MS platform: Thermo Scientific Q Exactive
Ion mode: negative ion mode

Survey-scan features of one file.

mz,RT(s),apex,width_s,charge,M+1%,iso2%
238.040,522,8.3e4,23,-,-,-
219.077,522,7.2e4,17,-,-,-
127.040,522,7.1e4,128,-,-,-
200.048,522,7.0e4,14,-,-,-
159.093,522,6.5e4,14,-,-,-
433.136,522,6.1e4,13,-,-,-
550.149,522,5.8e4,7,-,-,-
385.071,522,5.7e4,11,-,-,-
484.103,522,5.3e4,8,-,-,-
385.108,522,5.1e4,8,-,-,-
435.115,522,4.3e4,11,-,-,-
226.068,522,4.0e4,13,-,-,-
254.221,522,4.0e4,39,-,-,-
427.119,522,3.8e4,8,-,-,-
125.900,524,4.0e5,20,-,-,-
134.865,524,3.4e5,23,-,-,-
249.049,524,3.1e5,21,-,-,-
101.024,524,2.8e5,65,-,-,-
286.067,524,1.8e5,21,-,-,-
341.031,524,7.8e4,11,-,-,-
160.936,524,5.7e4,13,-,-,-
105.979,524,5.2e4,26,-,-,-
538.194,524,5.1e4,10,-,-,-
116.934,524,4.7e4,16,-,-,-
232.059,524,4.6e4,11,-,-,-
448.102,524,4.6e4,13,-,-,-
189.077,524,4.0e4,26,-,-,-
162.056,524,3.6e4,28,-,-,-
146.046,525,1.9e5,11,-,-,-
136.863,525,1.5e5,21,-,-,-
114.020,525,7.2e4,122,-,-,-
147.947,525,7.1e4,14,-,-,-
151.061,525,5.8e4,56,-,-,-
88.998,525,5.2e4,30,-,-,-
250.982,525,3.7e4,13,-,-,-
73.029,527,3.9e5,68,-,-,-
165.006,527,2.2e5,14,-,-,-
134.866,527,2.2e5,28,-,-,-
232.069,527,7.9e4,26,-,-,-
280.013,527,7.6e4,21,-,-,-
457.097,527,5.9e4,18,-,-,-
161.036,527,5.7e4,124,-,-,-
157.994,527,3.7e4,23,-,-,-
117.035,527,3.6e4,18,-,-,-
328.078,528,9.6e4,20,-,-,-
130.034,528,7.9e4,85,-,-,-
262.023,528,4.2e4,17,-,-,-
179.056,528,3.9e4,19,-,-,-
344.027,528,3.6e4,17,-,-,-
130.051,529,1.6e5,20,-,-,-
352.039,529,6.4e4,17,-,-,-
89.051,529,6.3e4,50,-,-,-
327.995,529,5.3e4,11,-,-,-
158.989,529,4.0e4,82,-,-,-
116.035,531,3.1e5,13,-,-,-
310.029,531,9.1e4,28,-,-,-
233.057,531,8.5e4,14,-,-,-
189.070,531,5.0e4,9,-,-,-
147.066,531,4.1e4,23,-,-,-
236.992,531,4.0e4,20,-,-,-
362.054,531,4.0e4,23,-,-,-
235.974,532,6.0e4,54,-,-,-
376.001,532,5.6e4,11,-,-,-
183.005,532,5.4e4,120,-,-,-
222.937,532,4.7e4,13,-,-,-
233.064,532,3.6e4,14,-,-,-
136.017,532,3.6e4,14,-,-,-
117.056,534,6.3e4,24,-,-,-
88.997,534,6.2e4,37,-,-,-
159.086,534,3.6e4,21,-,-,-
105.989,535,3.5e5,27,-,-,-
140.963,535,1.7e5,20,-,-,-
188.939,537,1.1e5,14,-,-,-
123.989,537,7.9e4,17,-,-,-
260.083,537,7.1e4,23,-,-,-
228.932,538,1.0e5,11,-,-,-
270.943,538,6.6e4,16,-,-,-
76.031,538,3.5e4,98,-,-,-
132.982,539,1.3e5,23,-,-,-
150.002,542,9.9e4,282,-,-,-
89.051,542,6.4e4,38,-,-,-
190.026,542,3.6e4,23,-,-,-
242.078,544,1.7e5,11,-,-,-
317.148,544,1.6e5,10,-,-,-
176.984,544,7.4e4,33,-,-,-
328.069,544,5.4e4,7,-,-,-
295.166,544,5.4e4,10,-,-,-
289.080,544,4.8e4,10,-,-,-
357.110,545,3.4e5,14,1,20,-
308.045,545,2.5e5,13,-,-,-
164.004,545,2.2e5,14,-,-,-
143.071,545,1.6e5,140,-,-,-
276.044,545,1.5e5,18,-,-,-
293.176,545,1.4e5,21,1,18,-
294.094,545,1.3e5,13,-,-,-
359.150,545,1.2e5,11,-,-,-
269.249,545,1.1e5,11,-,-,-
169.087,545,1.1e5,215,-,-,-
317.140,545,1.1e5,11,-,-,-
199.056,545,1.0e5,18,-,-,-
318.055,545,8.6e4,17,-,-,-
411.107,545,5.9e4,8,-,-,-
248.057,545,5.9e4,7,-,-,-
358.048,545,4.5e4,4,-,-,-
377.123,546,3.8e5,11,1,17,37
188.046,546,3.0e5,15,-,-,-
272.099,546,2.4e5,17,-,-,-
215.065,546,1.8e5,24,-,-,-
323.157,546,1.8e5,11,-,-,-
204.055,546,1.3e5,20,-,-,-
268.122,546,1.2e5,15,-,-,-
138.988,546,1.1e5,14,-,-,-
265.148,546,1.0e5,17,-,-,-
246.028,546,9.4e4,8,-,-,-
448.196,546,8.5e4,10,-,-,-
299.138,546,8.4e4,11,-,-,-
436.240,546,6.5e4,8,-,-,-
199.134,546,5.8e4,7,-,-,-
198.075,546,5.4e4,15,-,-,-
310.043,546,5.4e4,15,-,-,-
214.070,548,3.1e5,15,-,-,-
115.071,548,2.9e5,361,-,-,-
252.083,548,2.2e5,17,-,-,-
228.064,548,1.8e5,15,-,-,-
190.043,548,1.3e5,17,-,-,-
183.103,548,9.9e4,58,-,-,-
365.167,548,9.7e4,10,-,-,-
343.173,548,9.7e4,8,-,-,-
121.944,548,6.8e4,10,-,-,-
307.047,548,6.6e4,15,-,-,-
115.921,548,6.4e4,7,-,-,-
228.039,548,6.2e4,8,-,-,-
125.036,548,6.0e4,129,-,-,-
193.096,548,5.9e4,6,-,-,-
138.056,548,5.5e4,15,-,-,-
274.097,548,5.4e4,7,-,-,-
421.227,548,5.2e4,15,-,-,-
334.086,548,5.1e4,10,-,-,-
128.045,548,3.9e4,38,-,-,-
246.066,549,2.2e5,15,-,-,-
317.102,549,1.1e5,11,-,-,-
389.128,549,7.8e4,13,-,-,-
121.014,549,6.7e4,42,-,-,-
399.143,549,5.2e4,8,-,-,-
89.926,549,5.1e4,13,-,-,-
127.997,549,4.5e4,13,-,-,-
288.077,551,3.9e5,15,-,-,-
120.017,551,1.2e5,20,-,-,-
250.112,551,6.8e4,10,-,-,-
190.108,551,6.0e4,7,-,-,-
126.056,551,5.4e4,17,-,-,-
126.020,551,5.2e4,28,-,-,-
147.946,551,5.2e4,8,-,-,-
332.145,552,2.7e5,32,-,-,-
113.061,552,2.3e5,17,-,-,-
265.075,552,1.5e5,167,-,-,-
307.053,552,8.3e4,13,-,-,-
117.056,552,7.1e4,75,-,-,-
297.153,552,5.7e4,13,-,-,-
243.062,552,5.4e4,8,-,-,-
294.011,552,5.0e4,10,-,-,-
166.014,552,4.5e4,48,-,-,-
194.046,552,4.0e4,4,-,-,-
115.040,553,4.0e5,13,-,-,-
117.075,553,1.1e5,25,-,-,-
228.205,553,5.8e4,23,-,-,-
95.010,553,4.8e4,28,-,-,-
210.932,553,4.2e4,8,-,-,-
74.962,553,3.9e4,59,-,-,-
78.919,553,3.9e4,30,-,-,-
168.030,553,3.5e4,11,-,-,-
218.094,555,8.7e4,68,-,-,-
94.030,555,6.4e4,24,-,-,-
342.016,555,5.8e4,11,-,-,-
221.093,555,5.3e4,11,-,-,-
232.979,555,4.3e4,25,-,-,-
191.108,556,3.7e4,23,-,-,-
165.019,558,7.0e4,21,-,-,-
213.015,558,5.9e4,10,-,-,-
112.986,559,2.7e5,24,-,-,-
156.965,559,4.8e4,21,-,-,-
256.996,559,4.3e4,21,-,-,-
182.989,559,4.0e4,20,-,-,-
87.009,560,2.4e5,17,-,-,-
123.989,560,8.7e4,21,-,-,-
130.034,560,4.2e4,14,-,-,-
220.945,560,3.7e4,20,-,-,-
80.917,562,3.6e4,59,-,-,-
328.985,563,3.7e4,21,-,-,-
162.960,565,2.6e5,70,-,-,-
204.971,565,2.3e5,70,-,-,-
136.892,565,1.6e5,21,-,-,-
132.982,565,1.2e5,31,-,-,-
157.098,565,9.8e4,11,-,-,-
294.904,565,6.4e4,16,-,-,-
124.040,565,4.5e4,14,-,-,-
188.939,566,1.4e5,71,-,-,-
246.981,566,1.2e5,25,-,-,-
180.926,566,9.6e4,24,-,-,-
101.981,566,5.3e4,23,-,-,-
334.897,566,4.8e4,11,-,-,-
280.957,566,3.6e4,11,-,-,-
116.973,568,1.7e5,85,-,-,-
228.932,568,1.6e5,19,-,-,-
140.964,568,1.3e5,10,-,-,-
141.071,568,1.2e5,9,-,-,-
270.943,568,1.1e5,28,-,-,-
246.898,568,6.0e4,20,-,-,-
222.937,568,5.4e4,34,-,-,-
310.935,568,5.3e4,18,-,-,-
244.906,568,4.4e4,17,-,-,-
268.925,568,4.0e4,10,-,-,-
89.052,568,3.6e4,17,-,-,-
158.939,570,8.5e4,10,-,-,-
286.974,570,6.3e4,21,-,-,-
105.979,570,4.2e4,21,-,-,-
190.051,570,3.7e4,25,-,-,-
339.200,572,5.8e4,11,-,-,-
121.944,572,5.3e4,24,-,-,-
174.056,572,5.0e4,17,-,-,-
127.997,572,3.8e4,55,-,-,-
235.072,573,9.8e4,17,-,-,-
219.078,573,8.2e4,23,-,-,-
176.984,573,7.8e4,11,-,-,-
186.104,573,7.2e4,32,-,-,-
307.047,573,5.7e4,7,-,-,-
128.082,573,5.0e4,14,-,-,-
145.087,573,4.2e4,21,-,-,-
116.044,573,4.1e4,20,-,-,-
169.098,575,3.5e5,10,-,-,-
221.067,575,1.2e5,7,-,-,-
190.043,575,1.1e5,11,-,-,-
343.172,575,6.1e4,8,-,-,-
230.088,575,5.1e4,8,-,-,-
133.014,575,4.8e4,8,-,-,-
421.227,575,4.7e4,11,-,-,-
294.011,575,4.4e4,10,-,-,-
188.046,576,3.1e5,13,-,-,-
246.066,576,1.9e5,20,-,-,-
276.044,576,1.9e5,15,-,-,-
268.122,576,1.8e5,13,-,-,-
228.064,576,1.8e5,13,-,-,-
136.863,576,1.2e5,15,-,-,-
323.157,576,1.1e5,11,-,-,-
115.921,576,9.6e4,7,-,-,-
317.140,576,9.1e4,11,-,-,-
246.028,576,9.0e4,15,-,-,-
299.138,576,8.1e4,13,-,-,-
365.167,576,7.6e4,10,-,-,-
136.052,576,6.1e4,85,-,-,-
98.949,576,6.0e4,8,-,-,-
200.174,576,5.9e4,10,-,-,-
228.039,576,5.2e4,7,-,-,-
134.973,576,5.1e4,18,-,-,-
418.326,576,5.1e4,14,-,-,-
288.077,577,4.1e5,18,1,11,-
377.123,577,3.1e5,11,1,17,34
214.070,577,2.2e5,15,-,-,-
252.083,577,2.2e5,14,-,-,-
272.099,577,2.1e5,20,-,-,-
125.899,577,2.1e5,28,-,-,-
88.040,577,1.8e5,122,-,-,-
448.196,577,1.1e5,7,-,-,-
318.055,577,1.0e5,14,-,-,-
317.102,577,9.2e4,11,-,-,-
89.926,577,5.4e4,10,-,-,-
144.111,577,5.0e4,52,-,-,-
359.150,579,1.2e5,11,-,-,-
138.988,579,8.9e4,17,-,-,-
265.148,579,7.8e4,15,-,-,-
151.061,579,7.2e4,77,-,-,-
389.129,579,6.8e4,11,-,-,-
250.112,579,6.6e4,11,-,-,-
342.016,579,6.6e4,13,-,-,-
114.936,579,6.2e4,32,-,-,-
267.233,579,5.6e4,13,-,-,-
198.075,579,4.7e4,11,-,-,-
234.088,579,4.5e4,10,-,-,-
257.240,579,4.3e4,4,-,-,-
211.992,579,4.0e4,15,-,-,-
130.105,580,4.1e5,11,-,-,-
130.110,580,2.4e5,10,-,-,-
134.866,580,1.6e5,24,-,-,-
204.055,580,1.5e5,17,-,-,-
294.094,580,1.1e5,15,-,-,-
122.022,580,8.5e4,28,-,-,-
130.022,580,5.6e4,11,-,-,-
149.945,580,5.1e4,15,-,-,-
134.024,580,5.1e4,14,-,-,-
370.080,580,4.9e4,8,-,-,-
312.038,580,4.6e4,14,-,-,-
212.189,580,4.4e4,13,-,-,-
227.075,580,4.4e4,10,-,-,-
172.098,580,4.0e4,34,-,-,-
130.109,582,2.3e5,10,-,-,-
128.072,582,8.4e4,35,-,-,-
160.935,582,6.7e4,13,-,-,-
130.120,582,5.2e4,15,-,-,-
192.088,582,5.0e4,8,-,-,-
111.009,582,4.5e4,27,-,-,-
334.086,582,4.5e4,4,-,-,-
145.087,582,4.2e4,40,-,-,-
127.035,582,3.7e4,51,-,-,-
130.071,583,3.3e5,14,-,-,-
130.056,583,6.6e4,18,-,-,-
354.102,583,4.4e4,6,-,-,-
72.009,583,4.1e4,31,-,-,-
136.016,583,3.8e4,26,-,-,-
131.043,584,2.5e5,17,-,-,-
121.944,584,4.8e4,34,-,-,-
130.071,586,1.6e5,7,-,-,-
143.991,586,1.3e5,58,-,-,-
175.984,586,8.9e4,30,-,-,-
88.998,586,5.0e4,23,-,-,-
135.050,586,3.6e4,63,-,-,-
126.905,587,3.7e5,51,-,-,-
112.986,587,2.8e5,105,-,-,-
141.070,587,1.7e5,28,-,-,-
136.863,587,7.4e4,13,-,-,-
213.015,587,3.9e4,26,-,-,-
147.066,587,3.5e4,23,-,-,-
140.964,589,1.5e5,15,-,-,-
135.971,589,1.4e5,139,-,-,-
301.121,589,1.1e5,10,-,-,-
158.939,589,8.9e4,16,-,-,-
114.020,590,5.7e4,101,-,-,-
103.004,590,5.5e4,47,-,-,-
127.040,590,5.3e4,118,-,-,-
215.129,590,4.6e4,14,-,-,-
236.992,590,3.7e4,39,-,-,-
101.024,592,2.3e5,41,-,-,-
206.002,592,1.4e5,21,-,-,-
133.050,592,1.2e5,37,-,-,-
202.029,592,7.9e4,29,-,-,-
359.973,592,3.9e4,19,-,-,-
148.101,593,2.2e5,10,-,-,-
86.000,593,1.0e5,108,-,-,-
219.007,593,4.4e4,31,-,-,-
336.012,593,4.0e4,14,-,-,-
100.004,594,4.0e4,50,-,-,-
233.021,596,2.7e5,21,-,-,-
319.077,596,1.6e5,16,1,16,-
149.043,596,1.5e5,20,-,-,-
100.040,596,1.2e5,27,-,-,-
143.021,596,1.1e5,183,-,-,-
324.006,596,9.1e4,20,-,-,-
232.026,596,8.3e4,19,-,-,-
306.033,596,7.7e4,19,-,-,-
294.001,596,7.6e4,16,-,-,-
270.040,596,7.5e4,20,-,-,-
149.041,596,6.2e4,24,-,-,-
326.002,596,4.3e4,13,-,-,-
208.000,596,3.7e4,20,-,-,-
234.976,597,2.6e5,61,-,-,-
188.036,597,1.8e5,19,-,-,-
140.963,597,1.8e5,11,-,-,-
236.971,597,9.2e4,33,-,-,-
222.012,597,6.3e4,23,-,-,-
220.996,597,5.8e4,27,-,-,-
290.056,597,5.2e4,23,-,-,-
88.998,597,5.1e4,43,-,-,-
264.022,597,4.6e4,19,-,-,-
244.032,599,5.3e4,20,-,-,-
203.023,600,1.8e5,34,-,-,-
94.005,600,9.3e4,108,-,-,-
126.020,600,6.6e4,40,-,-,-
89.052,600,3.6e4,13,-,-,-
148.102,602,1.9e5,10,-,-,-
144.030,602,1.5e5,33,-,-,-
115.004,602,1.2e5,11,-,-,-
235.974,602,7.3e4,34,-,-,-
346.026,602,3.9e4,21,-,-,-
207.945,602,3.9e4,29,-,-,-
141.071,603,1.6e5,10,-,-,-
240.964,603,4.3e4,33,-,-,-
299.006,604,6.7e4,29,-,-,-
283.029,604,4.3e4,29,-,-,-
179.035,604,4.0e4,13,-,-,-
140.964,606,1.7e5,11,-,-,-
123.989,606,1.2e5,41,-,-,-
256.996,606,7.3e4,29,-,-,-
222.915,609,4.1e4,31,-,-,-
228.958,610,4.0e4,23,-,-,-
197.082,610,3.7e4,17,-,-,-
181.009,612,3.6e5,75,-,-,-
174.105,612,3.4e5,7,1,7,-
132.982,612,3.1e5,23,-,-,-
221.951,612,2.7e5,10,-,-,-
254.171,612,2.1e5,7,-,-,-
297.157,612,1.7e5,7,-,-,-
199.098,612,1.5e5,9,-,-,-
129.020,612,1.1e5,11,-,-,-
144.976,612,8.7e4,26,-,-,-
380.164,612,8.1e4,7,-,-,-
261.944,612,8.0e4,10,-,-,-
361.156,612,6.6e4,7,-,-,-
159.015,612,6.0e4,26,-,-,-
156.121,612,6.0e4,7,-,-,-
294.904,612,5.2e4,41,-,-,-
176.093,612,4.4e4,11,-,-,-
